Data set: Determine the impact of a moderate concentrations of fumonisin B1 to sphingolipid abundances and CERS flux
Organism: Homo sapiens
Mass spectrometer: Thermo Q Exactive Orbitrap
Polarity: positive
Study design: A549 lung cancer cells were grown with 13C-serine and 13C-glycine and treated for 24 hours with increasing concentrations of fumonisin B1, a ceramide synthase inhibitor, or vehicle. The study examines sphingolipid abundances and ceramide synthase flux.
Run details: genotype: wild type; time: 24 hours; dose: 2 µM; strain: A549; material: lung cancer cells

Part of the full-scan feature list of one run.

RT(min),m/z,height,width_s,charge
2.15,615.167,1.4e5,52,-
2.17,339.178,1.7e5,88,-
2.18,265.141,1.6e5,24,-
2.20,395.204,1.4e5,36,-
2.21,263.126,2.5e5,28,-
2.23,381.189,3.1e5,40,-
2.23,341.136,1.7e5,71,1
2.23,261.110,1.5e5,31,-
2.24,295.152,4.2e5,37,1
2.25,335.147,1.9e5,58,-
2.27,397.163,1.4e5,38,-
2.32,258.170,1.5e5,29,-
2.41,379.173,1.4e5,62,-
2.42,339.121,4.4e5,38,1
2.42,220.935,2.4e5,103,-
2.45,323.147,7.2e5,42,1
2.45,343.173,2.2e5,62,-
2.46,318.191,5.8e5,40,-
2.59,383.204,1.5e5,65,-
2.62,369.189,1.8e5,83,1
2.70,327.121,1.6e5,81,-
2.73,311.147,5.4e5,80,-
2.73,348.202,2.1e5,50,-
2.79,397.184,2.8e5,42,1
2.87,392.228,3.4e5,39,-
3.03,339.142,4.7e5,52,-
3.03,355.116,3.6e5,46,-
3.03,299.147,2.3e5,41,1
3.03,304.176,1.8e5,71,-
3.29,302.196,4.2e5,40,1
3.29,307.152,1.6e5,48,-
3.31,334.186,1.0e6,53,1
3.40,237.029,3.3e5,91,1
3.62,276.181,1.4e5,53,-
3.63,343.116,1.6e5,32,-
3.66,315.159,2.5e5,22,-
3.67,327.142,2.8e5,37,-
3.72,255.159,1.8e5,76,-
3.73,322.186,1.6e5,36,-
3.85,341.157,4.0e5,26,-
3.85,385.184,1.9e5,54,-
3.86,376.233,5.0e5,75,-
3.86,357.131,1.7e5,23,-
3.89,388.233,1.7e5,92,-
3.95,336.202,1.4e6,22,-
3.99,331.191,6.9e5,11,1
3.99,337.205,2.2e5,20,-
3.99,313.180,1.9e5,10,1
4.03,397.147,1.5e5,47,1
4.07,318.191,1.8e6,18,1
4.14,380.228,2.6e5,38,-
4.14,283.191,2.1e5,19,1
4.15,357.189,1.4e5,39,-
4.18,316.176,2.0e5,16,1
4.19,346.223,7.8e5,25,1
4.21,351.178,1.9e5,28,-
4.24,271.191,3.5e5,14,1
4.25,288.217,1.8e5,13,-
4.25,293.172,1.4e5,12,-
4.31,358.223,2.3e5,56,-
4.35,420.260,6.5e5,23,-
4.35,320.207,4.0e5,14,1
4.35,425.215,2.6e5,23,-
4.35,290.196,2.4e5,23,-
4.35,462.270,2.3e5,60,1
4.35,341.196,2.3e5,63,-
4.35,285.206,2.1e5,9,1
4.35,285.170,2.1e5,41,-
4.35,390.213,1.5e5,73,-
4.35,307.188,1.4e5,7,-
4.37,311.185,5.0e5,9,1
4.38,394.244,4.9e5,14,1
4.38,374.218,2.7e5,62,1
4.38,344.207,1.5e5,43,-
4.43,374.254,2.1e5,35,-
4.43,404.228,1.6e5,63,-
4.44,342.228,1.4e5,31,-
4.44,474.307,1.4e5,85,1
4.44,506.297,2.8e5,28,1
4.44,399.199,2.7e5,16,1
4.44,253.180,1.9e5,30,-
4.44,494.296,1.6e5,42,1
4.44,327.180,1.4e5,66,-
4.45,364.197,1.4e5,23,-
4.48,332.207,3.1e5,18,1
4.48,269.175,1.9e5,55,-
4.49,488.286,1.5e5,68,-
4.52,364.233,2.1e5,56,-
4.53,295.191,4.9e5,7,1
4.54,379.216,3.6e5,9,-
4.54,345.191,1.6e5,23,-
4.54,267.159,1.6e5,81,-
4.55,436.255,7.4e5,21,1
4.55,418.244,4.9e5,29,1
4.57,422.239,1.9e5,25,-
4.58,448.255,5.4e5,23,-
4.60,416.265,3.8e5,22,-
4.60,344.243,2.1e5,19,1
4.61,339.217,1.4e5,28,-
4.63,287.185,1.7e5,14,-
